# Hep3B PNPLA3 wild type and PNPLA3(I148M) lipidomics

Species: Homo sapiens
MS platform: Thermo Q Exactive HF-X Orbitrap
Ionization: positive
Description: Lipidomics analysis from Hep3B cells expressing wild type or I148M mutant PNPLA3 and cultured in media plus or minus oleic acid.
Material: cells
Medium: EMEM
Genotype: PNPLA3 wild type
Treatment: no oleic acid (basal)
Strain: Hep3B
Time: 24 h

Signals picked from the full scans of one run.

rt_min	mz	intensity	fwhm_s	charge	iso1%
21.10	971.878	2.5e6	4	-	-
21.10	922.601	2.0e6	4	-	-
21.10	1842.651	1.7e6	4	-	-
21.11	925.763	6.1e6	5	1	67
21.11	967.878	2.2e6	18	-	-
21.11	232.714	1.6e6	4	-	-
21.13	946.876	5.7e6	6	1	55
21.13	1796.585	5.2e6	4	1	159
21.13	945.862	4.7e6	6	-	-
21.13	226.454	2.0e6	5	-	-
21.14	896.923	5.9e6	5	-	-
21.14	912.845	5.8e6	5	-	-
21.14	897.915	3.7e6	4	-	-
21.14	913.861	3.6e6	4	-	-
21.14	226.203	3.5e6	5	-	-
21.14	226.210	3.0e6	6	-	-
21.14	887.805	2.3e6	5	-	-
21.14	226.461	1.7e6	5	-	-
21.17	1771.568	6.9e6	5	1	61
21.17	1770.581	3.4e6	5	-	-
21.19	886.488	7.0e6	4	1	59
21.19	1744.563	6.0e6	5	1	132
21.19	899.745	5.1e6	6	1	65
21.19	872.235	4.2e6	6	-	-
21.20	219.700	4.3e6	5	-	-
21.20	219.706	3.4e6	7	-	-
21.20	219.951	2.7e6	5	-	-
21.20	219.957	1.9e6	6	-	-
21.20	302.788	1.4e6	12	-	-
21.20	219.827	1.2e6	4	-	-
21.22	640.603	2.0e6	9	-	-
21.23	1475.367	4.2e6	4	1	114
21.25	1718.536	5.5e6	4	1	127
21.25	1692.515	4.5e6	4	1	111
21.25	214.359	4.1e6	12	-	-
21.25	1527.400	1.9e6	4	1	120
21.25	760.673	1.6e6	50	-	-
21.26	845.563	4.3e6	4	-	-
21.26	213.196	2.6e6	5	-	-
21.26	213.202	2.3e6	5	-	-
21.28	1237.155	5.9e6	4	1	71
21.28	1449.353	4.6e6	4	1	68
21.28	1315.202	4.4e6	6	1	85
21.28	1727.599	2.5e6	4	1	88
21.28	1754.618	2.3e6	10	-	-
21.28	980.864	1.3e6	4	-	-
21.28	549.488	1.3e6	8	-	-
21.29	1859.728	3.8e6	4	1	108
21.29	824.769	2.1e6	15	1	58
21.29	981.867	1.5e6	5	-	-
21.29	1268.127	1.5e6	4	1	70
21.29	917.834	1.4e6	5	-	-
21.29	367.336	1.1e6	4	-	-
21.30	1289.187	5.2e6	8	1	90
21.30	614.587	5.1e6	4	-	-
21.30	1194.111	3.9e6	4	1	77
21.30	243.211	2.8e6	4	-	-
21.30	1813.653	2.1e6	4	-	-
21.30	1216.095	1.7e6	4	1	80
21.30	259.242	1.7e6	4	-	-
21.30	215.179	1.6e6	4	-	-
21.30	257.226	1.6e6	5	-	-
21.30	273.185	1.3e6	4	-	-
21.30	916.833	1.2e6	4	-	-
21.32	1833.709	2.2e6	4	1	140
21.32	968.874	2.1e6	7	1	79
21.32	570.457	1.8e6	38	-	-
21.32	697.590	1.8e6	4	1	45
21.32	233.226	1.1e6	4	-	-
21.32	964.909	1.1e6	14	-	-
21.32	203.179	6.8e5	4	-	-
21.33	383.367	3.1e6	4	1	33
21.33	949.818	2.6e6	4	1	80
21.33	1251.171	1.8e6	4	-	-
21.33	1341.219	1.6e6	5	1	85
21.33	744.666	1.1e6	4	-	-
21.33	723.511	9.6e5	5	-	-
21.33	954.848	9.6e5	4	1	73
21.33	1005.857	8.2e5	17	-	-
21.33	965.793	6.9e5	4	-	-
21.33	483.408	6.0e5	13	-	-
21.33	403.232	5.7e5	14	-	-
21.35	745.656	7.2e6	12	-	-
21.35	1032.894	2.0e6	4	1	65
21.35	645.581	1.8e6	4	1	52
21.35	383.331	1.7e6	5	-	-
21.35	1000.893	1.5e6	7	1	77
21.35	848.770	1.4e6	4	-	-
21.35	1753.611	1.3e6	11	-	-
21.35	313.143	1.3e6	6	-	-
21.35	1779.633	1.0e6	7	-	-
21.35	1303.201	8.3e5	4	1	118
21.35	659.597	7.9e5	5	-	-
21.35	1278.190	7.7e5	7	-	-
21.35	615.486	6.3e5	13	-	-
21.35	226.951	5.6e5	13	-	-
21.36	703.626	6.0e6	255	-	-
21.36	974.874	5.8e6	6	1	74
21.36	890.817	5.8e6	5	1	55
21.36	939.778	4.1e6	6	1	78
21.36	526.431	1.9e6	253	-	-
21.36	1819.662	1.4e6	5	1	141
21.36	961.818	1.3e6	8	1	74
21.36	1367.234	1.1e6	5	1	85
21.36	589.555	1.1e6	4	-	-
21.36	1027.912	1.1e6	18	-	-
21.36	713.656	1.0e6	24	-	-
21.36	927.043	8.6e5	6	-	-
21.36	211.133	8.6e5	22	-	-
21.36	681.483	5.8e5	14	-	-
21.38	862.822	4.3e6	5	1	64
21.38	1006.878	3.2e6	6	1	80
21.38	617.551	1.2e6	5	-	-
21.38	438.379	1.1e6	223	-	-
21.38	1568.436	1.1e6	4	-	-
21.38	504.041	7.3e5	14	-	-
21.38	688.521	6.1e5	14	-	-
21.39	619.566	6.8e6	6	1	46
21.39	864.798	3.0e6	4	1	69
21.39	1793.647	2.8e6	5	1	131
21.39	658.596	1.6e6	29	-	-
21.39	942.849	1.1e6	4	1	54
21.39	739.573	7.8e5	11	-	-
21.39	537.535	6.1e5	5	-	-
21.39	350.326	6.0e5	12	-	-
21.41	913.762	6.8e6	5	1	54
21.41	591.534	5.1e6	5	1	40
21.41	1034.910	4.6e6	10	1	68
21.41	1767.633	4.0e6	5	1	134
21.41	1773.589	1.2e6	5	-	-
21.41	760.583	1.1e6	21	-	-
21.41	1060.926	9.7e5	5	1	76
21.41	223.204	8.5e5	5	-	-
21.41	1541.419	8.1e5	4	1	58
21.41	1013.848	7.5e5	7	1	72
21.41	223.210	6.8e5	5	-	-
21.41	1005.961	6.7e5	4	-	-
21.42	563.539	1.9e6	6	1	46
21.42	707.605	1.2e6	26	-	-
21.44	836.806	4.7e6	5	1	55
21.44	1741.616	1.6e6	4	1	146
21.44	885.087	1.2e6	5	-	-
21.44	900.680	1.2e6	5	-	-
21.44	644.494	9.4e5	44	-	-
21.45	593.550	6.8e6	5	1	34
21.45	922.842	4.7e6	5	1	69
21.45	970.879	4.2e6	15	1	73
21.45	565.519	3.8e6	5	1	53
21.45	967.879	2.1e6	30	-	-
21.45	537.523	8.8e5	5	-	-
21.45	381.351	8.6e5	5	-	-
21.45	987.835	5.5e5	5	-	-
21.47	654.618	5.5e6	5	1	47
21.47	1265.187	3.0e6	5	1	67
21.47	887.746	2.8e6	5	1	65
21.47	1504.405	1.6e6	3	-	-
21.47	980.863	1.6e6	5	1	83
21.47	1317.219	1.3e6	4	-	-
21.47	1902.775	1.1e6	4	-	-
21.47	680.636	1.0e6	10	-	-
21.47	420.318	1.0e6	13	-	-
21.47	271.151	8.8e5	12	-	-
21.48	876.801	4.3e6	5	-	-
21.48	902.817	3.7e6	6	1	60
21.48	850.784	3.3e6	8	1	54
21.48	1593.449	1.4e6	4	1	128
21.48	810.790	1.3e6	4	-	-
21.48	822.754	1.1e6	6	-	-
21.48	996.895	1.1e6	11	1	88
21.48	246.243	6.1e5	10	-	-
21.50	243.211	1.5e6	5	-	-
21.50	229.195	9.2e5	6	-	-
21.50	247.242	9.1e5	4	-	-
21.50	1387.208	9.0e5	4	-	-
21.50	989.845	8.3e5	4	-	-
21.50	203.179	6.1e5	6	-	-
21.51	765.594	2.5e6	4	-	-
21.51	727.638	2.3e6	4	1	49
21.51	313.321	2.2e6	253	-	-
21.51	632.634	1.6e6	4	-	-
21.51	772.682	1.6e6	6	-	-
21.51	287.273	1.5e6	4	-	-
21.51	800.690	1.4e6	4	1	69
21.51	257.226	1.4e6	5	-	-
21.51	215.179	1.3e6	4	-	-
21.51	259.242	1.2e6	4	-	-
21.51	584.473	1.0e6	18	-	-
21.51	999.908	9.7e5	5	-	-
21.51	639.581	9.4e5	31	-	-
21.51	234.097	8.5e5	24	-	-
21.51	708.609	7.7e5	12	-	-
21.51	273.257	6.7e5	4	-	-
21.51	1407.265	6.1e5	4	1	129
21.51	1079.945	6.0e5	13	-	-
21.53	1014.904	4.4e6	6	1	67
21.53	979.809	3.1e6	5	1	61
21.53	1685.509	2.9e6	4	1	142
21.53	1000.926	1.8e6	4	-	-
21.53	1477.257	1.6e6	4	-	-
21.53	604.538	1.1e6	8	-	-
